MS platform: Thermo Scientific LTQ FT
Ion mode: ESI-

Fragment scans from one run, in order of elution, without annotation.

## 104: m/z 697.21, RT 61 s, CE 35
-----
599.34 ... 999
347.89 ... 819
593.01 ... 766
618.99 ... 681
652.93 ... 483
640.80 ... 392
593.93 ... 328
601.39 ... 291
651.74 ... 278
600.51 ... 265
538.07 ... 228
649.76 ... 198
628.65 ... 192
638.91 ... 150
-----

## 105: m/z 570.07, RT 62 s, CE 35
-----
347.77 ... 999
348.80 ... 293
304.15 ... 210
207.01 ... 195
349.92 ... 126
523.73 ... 118
500.91 ... 105
502.73 ... 83
510.86 ... 71
502.00 ... 56
207.90 ... 49
526.09 ... 43
484.87 ... 36
550.33 ... 35
-----

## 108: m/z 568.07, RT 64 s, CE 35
-----
347.86 ... 999
304.08 ... 186
206.97 ... 174
498.69 ... 98
500.86 ... 66
499.98 ... 61
508.44 ... 59
548.58 ... 52
219.00 ... 47
549.96 ... 47
521.83 ... 45
349.10 ... 44
510.75 ... 39
523.75 ... 35
-----

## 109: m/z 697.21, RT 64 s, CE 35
-----
599.33 ... 999
347.91 ... 476
618.91 ... 396
592.95 ... 375
304.14 ... 348
601.46 ... 348
600.40 ... 342
651.78 ... 249
619.88 ... 241
652.81 ... 217
650.85 ... 162
538.18 ... 151
582.86 ... 149
638.89 ... 146
-----

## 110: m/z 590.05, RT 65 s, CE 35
-----
522.88 ... 999
206.99 ... 668
448.95 ... 628
531.93 ... 566
304.07 ... 503
532.94 ... 288
496.92 ... 287
520.82 ... 227
542.67 ... 176
521.95 ... 161
544.62 ... 151
305.23 ... 99
541.82 ... 91
543.67 ... 83
-----

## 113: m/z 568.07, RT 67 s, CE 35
-----
347.80 ... 999
206.99 ... 208
304.11 ... 177
520.59 ... 104
348.88 ... 76
521.47 ... 73
500.86 ... 68
499.68 ... 65
522.52 ... 62
549.64 ... 56
322.94 ... 55
432.82 ... 50
510.87 ... 39
498.61 ... 39
-----

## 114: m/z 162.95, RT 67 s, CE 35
-----
162.92 ... 999
124.93 ... 261
118.89 ... 217
126.96 ... 166
126.28 ... 60
136.04 ... 45
113.94 ... 33
94.96 ... 25
132.12 ... 25
128.10 ... 25
144.93 ... 23
134.88 ... 21
146.03 ... 21
-----

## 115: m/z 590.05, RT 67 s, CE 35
-----
522.87 ... 999
531.79 ... 824
303.95 ... 783
448.79 ... 752
207.00 ... 413
522.25 ... 258
543.72 ... 249
542.83 ... 223
533.07 ... 142
520.76 ... 140
449.83 ... 138
541.87 ... 117
305.09 ... 104
546.63 ... 70
-----

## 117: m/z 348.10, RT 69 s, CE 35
-----
206.96 ... 999
304.00 ... 995
290.84 ... 344
305.12 ... 66
278.86 ... 43
208.06 ... 38
-----

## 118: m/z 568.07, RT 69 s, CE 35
-----
347.81 ... 999
207.05 ... 205
304.08 ... 169
521.69 ... 82
500.64 ... 82
218.88 ... 64
508.81 ... 41
522.94 ... 39
348.56 ... 37
432.71 ... 29
478.67 ... 23
498.67 ... 23
323.04 ... 22
499.72 ... 21
-----

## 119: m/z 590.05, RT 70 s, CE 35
-----
522.75 ... 999
448.88 ... 980
304.07 ... 979
531.96 ... 760
206.98 ... 449
520.61 ... 345
521.76 ... 227
462.83 ... 214
305.08 ... 209
543.84 ... 209
496.76 ... 202
542.79 ... 150
449.97 ... 100
532.92 ... 95
-----

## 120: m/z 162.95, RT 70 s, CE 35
-----
162.90 ... 999
118.99 ... 348
127.00 ... 309
124.91 ... 267
143.86 ... 47
116.85 ... 32
114.09 ... 26
95.02 ... 24
119.85 ... 17
127.70 ... 17
126.03 ... 15
89.81 ... 12
89.05 ... 12
145.91 ... 11
-----

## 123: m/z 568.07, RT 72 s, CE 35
-----
347.77 ... 999
304.13 ... 134
207.04 ... 122
500.17 ... 44
498.78 ... 42
521.81 ... 40
500.94 ... 35
432.65 ... 30
520.81 ... 25
348.95 ... 21
-----

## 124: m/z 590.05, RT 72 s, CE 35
-----
448.88 ... 999
522.80 ... 969
304.03 ... 778
206.95 ... 514
531.88 ... 450
452.59 ... 247
520.33 ... 213
543.85 ... 165
522.01 ... 163
449.85 ... 156
305.11 ... 141
496.68 ... 130
542.74 ... 129
533.05 ... 127
-----

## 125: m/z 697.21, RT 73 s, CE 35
-----
347.87 ... 999
599.31 ... 927
618.97 ... 619
600.46 ... 559
653.03 ... 408
640.76 ... 360
653.99 ... 278
638.98 ... 241
649.72 ... 235
593.11 ... 227
593.95 ... 196
537.84 ... 190
581.94 ... 151
601.49 ... 148
-----

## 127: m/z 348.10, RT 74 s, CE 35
-----
303.95 ... 999
206.99 ... 967
290.92 ... 320
305.11 ... 48
278.79 ... 39
208.03 ... 37
-----

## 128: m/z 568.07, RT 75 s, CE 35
-----
347.78 ... 999
206.97 ... 243
304.07 ... 188
498.83 ... 88
521.72 ... 80
500.75 ... 73
348.84 ... 65
218.83 ... 52
432.64 ... 41
520.51 ... 37
548.47 ... 32
430.62 ... 31
522.63 ... 27
531.69 ... 20
-----

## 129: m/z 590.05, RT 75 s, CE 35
-----
531.97 ... 999
522.79 ... 952
448.89 ... 944
304.06 ... 743
207.00 ... 424
452.64 ... 275
449.81 ... 242
520.87 ... 211
543.05 ... 200
544.03 ... 196
305.24 ... 189
532.94 ... 189
496.81 ... 163
497.66 ... 123
-----

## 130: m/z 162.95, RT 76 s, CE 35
-----
162.94 ... 999
126.89 ... 283
118.91 ... 187
124.97 ... 175
125.99 ... 123
94.83 ... 61
61.96 ... 43
71.18 ... 25
94.06 ... 19
121.06 ... 19
132.04 ... 17
-----

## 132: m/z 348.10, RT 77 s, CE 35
-----
206.98 ... 999
304.07 ... 992
290.88 ... 306
208.09 ... 45
305.10 ... 44
278.96 ... 40
-----

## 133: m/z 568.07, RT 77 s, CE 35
-----
347.83 ... 999
207.09 ... 199
304.06 ... 193
500.81 ... 136
520.93 ... 94
499.89 ... 76
508.87 ... 74
498.77 ... 72
218.85 ... 56
348.69 ... 55
521.84 ... 40
432.89 ... 37
510.59 ... 27
520.06 ... 25
-----

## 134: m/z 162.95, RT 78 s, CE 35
-----
162.93 ... 999
126.87 ... 248
118.94 ... 157
124.90 ... 113
127.87 ... 49
145.93 ... 21
97.98 ... 19
137.03 ... 19
133.07 ... 17
142.99 ... 16
88.87 ... 14
145.18 ... 12
-----

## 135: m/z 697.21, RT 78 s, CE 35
-----
599.41 ... 999
348.03 ... 983
593.05 ... 599
652.91 ... 472
638.86 ... 398
537.92 ... 368
618.80 ... 354
640.61 ... 350
600.36 ... 335
304.23 ... 329
654.00 ... 310
494.24 ... 218
651.79 ... 207
541.23 ... 206
-----

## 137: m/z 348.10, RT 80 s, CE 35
-----
304.07 ... 999
206.95 ... 934
290.86 ... 299
305.13 ... 41
278.90 ... 37
208.09 ... 28
-----

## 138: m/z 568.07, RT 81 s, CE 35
-----
347.78 ... 999
206.89 ... 193
304.09 ... 133
500.78 ... 88
521.72 ... 80
498.87 ... 69
522.78 ... 53
520.73 ... 46
218.77 ... 46
432.81 ... 43
510.99 ... 39
322.84 ... 34
348.88 ... 27
499.69 ... 25
-----

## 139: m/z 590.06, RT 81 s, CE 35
-----
448.94 ... 999
304.03 ... 967
522.89 ... 863
531.93 ... 835
207.13 ... 786
520.59 ... 451
521.76 ... 225
532.81 ... 186
543.98 ... 186
496.84 ... 153
542.90 ... 149
452.65 ... 134
305.10 ... 133
449.74 ... 114
-----

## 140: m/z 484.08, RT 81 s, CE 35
-----
437.90 ... 999
415.91 ... 725
416.80 ... 450
438.92 ... 205
348.87 ... 121
414.80 ... 50
436.78 ... 49
348.01 ... 48
426.81 ... 37
294.16 ... 35
464.76 ... 27
250.99 ... 23
250.16 ... 22
-----

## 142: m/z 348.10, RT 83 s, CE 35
-----
304.05 ... 999
206.94 ... 988
290.91 ... 342
305.17 ... 67
208.02 ... 43
278.86 ... 23
-----

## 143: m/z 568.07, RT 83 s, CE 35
-----
347.93 ... 999
206.99 ... 173
304.06 ... 147
521.75 ... 67
520.65 ... 58
522.91 ... 44
218.81 ... 43
538.18 ... 38
499.75 ... 35
500.78 ... 34
508.71 ... 26
349.08 ... 23
493.25 ... 21
539.57 ... 20
-----

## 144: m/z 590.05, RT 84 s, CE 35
-----
448.86 ... 999
304.13 ... 907
531.85 ... 776
523.01 ... 533
207.03 ... 530
522.26 ... 430
543.54 ... 240
520.76 ... 217
449.87 ... 171
532.95 ... 153
544.52 ... 133
305.10 ... 104
452.60 ... 98
453.63 ... 91
-----

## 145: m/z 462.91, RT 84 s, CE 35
-----
404.77 ... 999
403.94 ... 169
405.81 ... 129
219.00 ... 79
415.94 ... 63
220.97 ... 60
394.88 ... 45
402.79 ... 39
444.85 ... 25
160.95 ... 25
-----

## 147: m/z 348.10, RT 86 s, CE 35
-----
303.99 ... 999
207.00 ... 964
290.92 ... 313
305.09 ... 59
208.08 ... 35
278.81 ... 34
-----

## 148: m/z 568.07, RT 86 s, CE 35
-----
347.85 ... 999
207.06 ... 254
500.71 ... 116
521.84 ... 101
304.17 ... 91
348.89 ... 64
498.74 ... 59
218.81 ... 57
521.16 ... 52
508.93 ... 34
522.90 ... 29
499.75 ... 25
486.81 ... 23
508.03 ... 21
-----

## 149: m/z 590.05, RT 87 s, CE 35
-----
522.80 ... 999
448.88 ... 950
304.04 ... 816
531.86 ... 661
207.09 ... 660
532.79 ... 268
521.62 ... 249
452.75 ... 189
545.31 ... 164
542.66 ... 148
449.94 ... 147
496.77 ... 138
305.07 ... 125
541.88 ... 116
-----

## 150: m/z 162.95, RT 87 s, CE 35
-----
162.97 ... 999
118.85 ... 524
125.05 ... 228
126.91 ... 221
120.07 ... 221
126.22 ... 190
146.83 ... 78
136.04 ... 54
127.87 ... 50
117.85 ... 41
97.79 ... 32
101.94 ... 29
132.40 ... 27
135.10 ... 26
-----

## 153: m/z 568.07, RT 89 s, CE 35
-----
347.81 ... 999
304.05 ... 155
207.17 ... 114
522.90 ... 69
521.90 ... 64
498.72 ... 47
520.78 ... 36
499.75 ... 36
218.81 ... 31
511.00 ... 29
500.74 ... 20
431.81 ... 20
348.85 ... 20
-----

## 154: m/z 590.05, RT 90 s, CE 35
-----
304.03 ... 999
522.78 ... 953
532.00 ... 828
448.88 ... 706
207.06 ... 632
543.57 ... 272
305.10 ... 224
452.61 ... 200
544.80 ... 168
497.94 ... 143
523.63 ... 127
519.66 ... 115
542.65 ... 111
546.36 ... 107
-----

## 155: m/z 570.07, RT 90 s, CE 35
-----
347.82 ... 999
348.81 ... 327
206.93 ... 144
304.09 ... 140
349.81 ... 137
523.68 ... 67
502.28 ... 65
220.84 ... 62
208.02 ... 59
432.57 ... 49
522.45 ... 48
500.70 ... 45
525.13 ... 39
510.84 ... 39
-----

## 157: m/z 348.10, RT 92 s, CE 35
-----
207.03 ... 999
303.97 ... 961
290.83 ... 335
305.00 ... 47
207.97 ... 45
278.84 ... 33
-----

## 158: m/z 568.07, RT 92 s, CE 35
-----
347.82 ... 999
207.04 ... 157
304.00 ... 95
522.83 ... 59
520.73 ... 48
498.75 ... 47
305.00 ... 47
510.67 ... 41
521.85 ... 38
500.11 ... 37
218.83 ... 36
508.61 ... 36
348.80 ... 35
483.51 ... 34
-----

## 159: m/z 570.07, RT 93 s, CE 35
-----
347.85 ... 999
348.88 ... 258
304.15 ... 170
206.92 ... 165
501.11 ... 129
349.79 ... 109
522.68 ... 105
502.34 ... 80
503.05 ... 68
220.83 ... 51
523.82 ... 36
434.83 ... 33
326.97 ... 26
305.10 ... 22
-----

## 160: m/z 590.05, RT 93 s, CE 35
-----
522.87 ... 999
448.82 ... 991
304.01 ... 729
531.96 ... 682
207.01 ... 644
520.74 ... 450
449.83 ... 293
522.18 ... 230
545.28 ... 169
208.08 ... 163
304.90 ... 151
532.98 ... 115
530.96 ... 95
370.77 ... 87
-----

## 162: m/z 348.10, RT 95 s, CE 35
-----
304.03 ... 999
206.97 ... 932
290.81 ... 313
305.02 ... 73
208.10 ... 41
278.85 ... 23
-----

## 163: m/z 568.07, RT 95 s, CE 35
-----
347.81 ... 999
206.95 ... 234
304.02 ... 145
500.74 ... 68
499.76 ... 56
508.82 ... 49
520.80 ... 48
349.07 ... 47
522.58 ... 40
523.20 ... 36
521.66 ... 33
432.73 ... 31
509.75 ... 25
483.96 ... 22
-----

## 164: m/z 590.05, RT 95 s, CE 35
-----
448.87 ... 999
532.01 ... 742
522.94 ... 700
304.07 ... 556
206.98 ... 486
544.20 ... 260
532.95 ... 180
520.74 ... 163
449.84 ... 127
521.86 ... 123
542.93 ... 98
452.77 ... 96
542.29 ... 78
497.05 ... 68
-----

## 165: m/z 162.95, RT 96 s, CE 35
-----
163.01 ... 999
126.91 ... 228
119.01 ... 191
125.02 ... 181
126.01 ... 107
116.79 ... 51
131.96 ... 38
116.09 ... 32
120.29 ... 31
145.06 ... 24
102.97 ... 16
-----

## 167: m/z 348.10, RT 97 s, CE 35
-----
304.03 ... 999
207.00 ... 908
290.86 ... 318
305.14 ... 46
278.95 ... 46
208.06 ... 33
-----

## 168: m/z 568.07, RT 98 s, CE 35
-----
347.87 ... 999
207.02 ... 195
304.11 ... 174
520.83 ... 54
432.80 ... 47
522.77 ... 39
498.87 ... 38
218.95 ... 29
430.44 ... 26
348.80 ... 22
549.51 ... 22
-----

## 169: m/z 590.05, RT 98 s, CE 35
-----
522.81 ... 999
304.13 ... 984
448.83 ... 924
531.84 ... 834
207.08 ... 496
521.91 ... 255
532.89 ... 243
543.63 ... 142
304.99 ... 142
520.78 ... 136
542.47 ... 128
544.68 ... 122
496.71 ... 97
570.28 ... 95
-----

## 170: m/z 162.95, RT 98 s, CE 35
-----
162.91 ... 999
125.06 ... 235
126.93 ... 219
118.92 ... 200
125.98 ... 67
145.71 ... 32
120.12 ... 28
116.74 ... 23
135.01 ... 22
74.75 ... 19
134.05 ... 19
117.63 ... 17
95.13 ... 16
92.95 ... 15
-----

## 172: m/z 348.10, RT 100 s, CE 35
-----
206.91 ... 999
304.02 ... 962
290.81 ... 319
305.04 ... 78
207.96 ... 61
278.78 ... 39
-----

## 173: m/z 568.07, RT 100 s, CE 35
-----
347.91 ... 999
207.05 ... 229
303.97 ... 116
521.65 ... 102
347.27 ... 92
500.49 ... 69
348.89 ... 65
522.92 ... 32
548.96 ... 28
498.78 ... 25
322.69 ... 23
536.66 ... 23
324.91 ... 23
218.96 ... 22
-----

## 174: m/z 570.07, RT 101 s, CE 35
-----
347.83 ... 999
348.77 ... 378
207.00 ... 234
304.18 ... 101
349.70 ... 87
502.82 ... 79
433.64 ... 61
432.75 ... 59
501.58 ... 56
305.06 ... 51
220.97 ... 45
500.62 ... 44
486.83 ... 40
524.02 ... 37
-----

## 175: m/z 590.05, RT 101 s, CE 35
-----
522.73 ... 999
448.81 ... 702
206.97 ... 555
531.82 ... 530
304.13 ... 433
533.01 ... 259
520.60 ... 197
542.86 ... 196
449.60 ... 169
452.85 ... 156
304.88 ... 129
496.86 ... 113
525.21 ... 79
543.88 ... 78
-----

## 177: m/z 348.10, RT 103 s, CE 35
-----
304.03 ... 999
206.98 ... 953
290.88 ... 319
305.07 ... 67
279.02 ... 35
208.09 ... 30
-----

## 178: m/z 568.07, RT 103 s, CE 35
-----
347.81 ... 999
304.13 ... 198
206.99 ... 170
498.86 ... 62
348.82 ... 55
322.88 ... 39
432.58 ... 37
500.78 ... 33
499.79 ... 28
521.76 ... 25
510.54 ... 25
509.07 ... 23
520.59 ... 20
-----

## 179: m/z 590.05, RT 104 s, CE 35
-----
522.81 ... 999
207.00 ... 553
448.82 ... 544
304.12 ... 485
532.05 ... 465
533.02 ... 227
496.69 ... 146
449.77 ... 141
304.94 ... 109
543.62 ... 105
544.69 ... 84
497.71 ... 65
545.52 ... 64
499.84 ... 59
-----

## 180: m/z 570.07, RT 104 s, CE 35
-----
347.78 ... 999
348.84 ... 373
207.02 ... 171
304.11 ... 133
502.85 ... 71
500.76 ... 69
432.64 ... 50
434.85 ... 49
522.76 ... 41
523.87 ... 41
349.79 ... 39
305.02 ... 36
501.83 ... 32
305.80 ... 31
-----

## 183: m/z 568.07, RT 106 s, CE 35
-----
347.82 ... 999
303.99 ... 185
206.90 ... 177
500.78 ... 68
522.96 ... 57
348.75 ... 53
521.90 ... 49
499.00 ... 41
218.87 ... 36
416.34 ... 23
550.08 ... 23
510.74 ... 22
326.87 ... 21
-----

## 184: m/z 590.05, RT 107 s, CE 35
-----
522.65 ... 999
531.83 ... 903
448.92 ... 800
207.05 ... 590
304.04 ... 579
452.70 ... 204
533.08 ... 167
570.93 ... 137
543.54 ... 132
544.64 ... 100
523.55 ... 99
541.67 ... 93
207.98 ... 89
304.97 ... 75
-----

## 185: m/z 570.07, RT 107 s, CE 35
-----
347.85 ... 999
348.89 ... 386
304.13 ... 246
207.04 ... 121
305.13 ... 109
500.71 ... 98
502.80 ... 97
349.83 ... 91
523.69 ... 71
207.91 ... 46
524.69 ... 31
432.91 ... 31
551.75 ... 30
501.91 ... 28
-----

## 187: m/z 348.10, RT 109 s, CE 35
-----
206.99 ... 999
304.05 ... 955
290.92 ... 291
305.14 ... 46
208.00 ... 28
278.92 ... 28
-----

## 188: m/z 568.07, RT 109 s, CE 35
-----
347.83 ... 999
206.97 ... 319
304.08 ... 152
522.76 ... 92
500.87 ... 67
508.40 ... 65
218.90 ... 61
499.89 ... 59
521.86 ... 54
498.78 ... 51
509.20 ... 46
349.01 ... 44
511.73 ... 44
432.69 ... 32
-----

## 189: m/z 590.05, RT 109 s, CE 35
-----
522.73 ... 999
448.76 ... 959
531.80 ... 904
304.03 ... 862
206.97 ... 796
452.78 ... 352
532.99 ... 291
449.89 ... 213
496.92 ... 206
305.16 ... 175
544.97 ... 153
520.82 ... 147
543.60 ... 133
521.84 ... 119
-----

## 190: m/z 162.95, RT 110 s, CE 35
-----
162.83 ... 999
126.84 ... 278
118.95 ... 247
124.82 ... 196
117.01 ... 85
94.94 ... 53
136.11 ... 47
133.08 ... 32
127.96 ... 32
122.81 ... 24
105.08 ... 24
120.07 ... 24
78.60 ... 21
125.50 ... 21
-----

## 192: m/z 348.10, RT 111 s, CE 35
-----
304.00 ... 999
207.00 ... 945
290.91 ... 303
305.15 ... 46
208.10 ... 37
278.95 ... 35
-----

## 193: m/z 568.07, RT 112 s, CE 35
-----
347.86 ... 999
207.03 ... 288
304.17 ... 156
500.78 ... 128
521.65 ... 73
522.63 ... 55
218.73 ... 51
324.85 ... 51
498.97 ... 40
510.83 ... 35
500.01 ... 32
520.78 ... 30
432.79 ... 29
508.80 ... 28
-----

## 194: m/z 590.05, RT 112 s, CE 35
-----
523.00 ... 999
448.98 ... 913
532.12 ... 842
207.05 ... 743
304.20 ... 684
522.39 ... 383
207.97 ... 284
542.65 ... 271
544.79 ... 253
496.88 ... 222
532.91 ... 219
520.69 ... 202
452.85 ... 192
541.83 ... 189
-----

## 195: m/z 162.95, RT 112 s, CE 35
-----
162.88 ... 999
126.91 ... 229
124.99 ... 198
118.94 ... 164
122.00 ... 28
93.00 ... 24
132.11 ... 20
125.92 ... 18
146.19 ... 16
120.01 ... 15
136.07 ... 14
74.73 ... 12
117.08 ... 12
137.00 ... 9
-----

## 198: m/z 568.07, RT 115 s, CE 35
-----
347.84 ... 999
207.07 ... 201
304.14 ... 142
521.72 ... 112
498.76 ... 74
348.97 ... 73
432.75 ... 62
520.41 ... 59
218.79 ... 50
499.93 ... 47
511.11 ... 44
502.66 ... 36
500.71 ... 32
463.81 ... 29
-----

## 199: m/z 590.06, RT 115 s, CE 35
-----
522.78 ... 999
448.86 ... 766
304.15 ... 764
207.11 ... 679
531.91 ... 670
532.89 ... 267
496.86 ... 256
520.72 ... 250
449.86 ... 151
521.48 ... 124
544.66 ... 123
305.19 ... 110
452.36 ... 100
543.86 ... 92
-----

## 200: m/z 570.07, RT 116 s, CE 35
-----
347.76 ... 999
348.89 ... 370
206.88 ... 174
304.08 ... 169
500.65 ... 135
523.84 ... 85
502.88 ... 70
349.77 ... 59
501.95 ... 59
432.61 ... 52
305.05 ... 41
521.40 ... 38
208.18 ... 36
522.97 ... 36
-----

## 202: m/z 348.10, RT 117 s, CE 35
-----
304.05 ... 999
206.95 ... 981
290.83 ... 320
305.16 ... 71
208.07 ... 51
278.83 ... 36
-----

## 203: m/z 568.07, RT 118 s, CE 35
-----
347.83 ... 999
304.01 ... 149
207.03 ... 141
520.49 ... 62
521.68 ... 55
549.54 ... 31
499.99 ... 30
349.00 ... 26
522.66 ... 22
484.65 ... 20
-----

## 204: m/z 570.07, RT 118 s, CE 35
-----
347.77 ... 999
348.82 ... 312
304.02 ... 221
207.03 ... 172
523.65 ... 160
502.81 ... 150
349.88 ... 101
500.82 ... 78
432.79 ... 68
522.66 ... 67
304.95 ... 61
434.83 ... 54
220.99 ... 54
208.04 ... 45
-----

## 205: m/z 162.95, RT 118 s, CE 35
-----
162.82 ... 999
126.95 ... 314
118.96 ... 188
125.00 ... 183
121.12 ... 35
135.02 ... 31
88.68 ... 21
118.09 ... 21
94.82 ... 18
98.04 ... 16
121.94 ... 16
-----

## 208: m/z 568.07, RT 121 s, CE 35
-----
347.83 ... 999
207.05 ... 183
304.13 ... 147
521.83 ... 77
520.77 ... 42
500.14 ... 38
348.91 ... 31
522.66 ... 30
498.86 ... 28
325.06 ... 28
523.71 ... 26
416.87 ... 24
-----

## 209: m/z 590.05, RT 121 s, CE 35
-----
304.08 ... 999
448.89 ... 843
522.86 ... 766
531.92 ... 721
206.95 ... 353
521.88 ... 280
533.09 ... 216
542.75 ... 195
546.12 ... 114
543.75 ... 104
305.16 ... 99
452.53 ... 94
450.00 ... 91
348.88 ... 90
-----

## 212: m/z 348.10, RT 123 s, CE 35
-----
304.03 ... 999
207.02 ... 900
290.84 ... 292
305.01 ... 60
208.11 ... 34
278.86 ... 28
-----

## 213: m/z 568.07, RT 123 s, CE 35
-----
347.89 ... 999
206.98 ... 202
304.13 ... 169
508.75 ... 59
550.61 ... 42
349.04 ... 41
522.90 ... 39
160.94 ... 36
498.78 ... 32
521.24 ... 30
500.66 ... 27
433.15 ... 23
507.25 ... 23
483.93 ... 22
-----

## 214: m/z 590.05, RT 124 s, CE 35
-----
522.90 ... 999
531.93 ... 985
448.88 ... 927
304.12 ... 419
207.04 ... 326
544.06 ... 257
452.61 ... 194
521.50 ... 146
544.86 ... 140
520.83 ... 138
571.56 ... 129
496.65 ... 116
542.82 ... 111
533.05 ... 110
-----

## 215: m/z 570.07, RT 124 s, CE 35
-----
347.85 ... 999
348.83 ... 391
207.07 ... 308
303.99 ... 213
500.74 ... 152
349.94 ... 74
304.98 ... 72
522.70 ... 69
502.56 ... 60
523.99 ... 44
208.18 ... 41
551.68 ... 39
324.75 ... 26
415.37 ... 20
-----

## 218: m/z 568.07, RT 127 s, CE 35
-----
347.88 ... 999
206.99 ... 173
304.14 ... 123
521.93 ... 55
522.65 ... 54
432.75 ... 50
500.47 ... 44
521.20 ... 42
501.09 ... 39
498.80 ... 35
218.92 ... 33
348.76 ... 26
510.58 ... 24
509.72 ... 23
-----

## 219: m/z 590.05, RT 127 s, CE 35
-----
531.93 ... 999
522.79 ... 874
448.86 ... 874
304.15 ... 838
206.93 ... 637
521.82 ... 314
449.94 ... 232
533.00 ... 213
520.40 ... 193
208.02 ... 171
542.89 ... 132
462.99 ... 107
543.86 ... 94
495.32 ... 85
-----

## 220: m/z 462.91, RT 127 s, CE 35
-----
404.80 ... 999
404.00 ... 227
405.87 ... 181
415.85 ... 89
218.84 ... 71
394.81 ... 70
162.71 ... 38
416.85 ... 34
220.92 ... 32
327.08 ... 25
402.66 ... 23
444.02 ... 21
-----

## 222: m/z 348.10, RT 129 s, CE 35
-----
207.01 ... 999
304.02 ... 998
290.85 ... 308
305.06 ... 55
278.87 ... 34
208.08 ... 33
-----

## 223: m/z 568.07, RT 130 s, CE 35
-----
347.88 ... 999
206.94 ... 182
304.00 ... 122
520.75 ... 84
500.82 ... 67
218.84 ... 58
348.79 ... 56
498.76 ... 51
521.82 ... 39
431.05 ... 32
324.86 ... 24
510.77 ... 22
-----

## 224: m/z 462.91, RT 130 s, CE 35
-----
404.83 ... 999
404.06 ... 191
405.89 ... 124
394.86 ... 114
220.91 ... 92
416.78 ... 62
415.93 ... 61
393.77 ... 60
403.25 ... 51
371.89 ... 46
219.03 ... 44
161.09 ... 42
417.87 ... 40
444.17 ... 26
-----

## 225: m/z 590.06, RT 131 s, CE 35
-----
448.82 ... 999
304.13 ... 776
522.83 ... 761
531.92 ... 674
206.92 ... 607
522.16 ... 361
544.77 ... 306
533.02 ... 224
449.97 ... 189
542.80 ... 154
543.57 ... 153
520.59 ... 100
462.93 ... 99
370.17 ... 94
-----

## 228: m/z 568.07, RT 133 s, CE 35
-----
347.87 ... 999
207.09 ... 235
304.17 ... 174
348.82 ... 87
521.90 ... 81
500.85 ... 64
498.65 ... 58
500.00 ... 52
520.81 ... 40
522.74 ... 37
462.83 ... 32
218.90 ... 27
484.13 ... 26
508.82 ... 22
-----

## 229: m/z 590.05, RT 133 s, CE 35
-----
207.09 ... 999
448.92 ... 887
522.80 ... 881
304.03 ... 820
531.94 ... 636
520.48 ... 388
305.05 ... 340
543.98 ... 276
542.92 ... 240
449.99 ... 201
533.01 ... 186
545.15 ... 177
521.65 ... 168
452.69 ... 152
-----
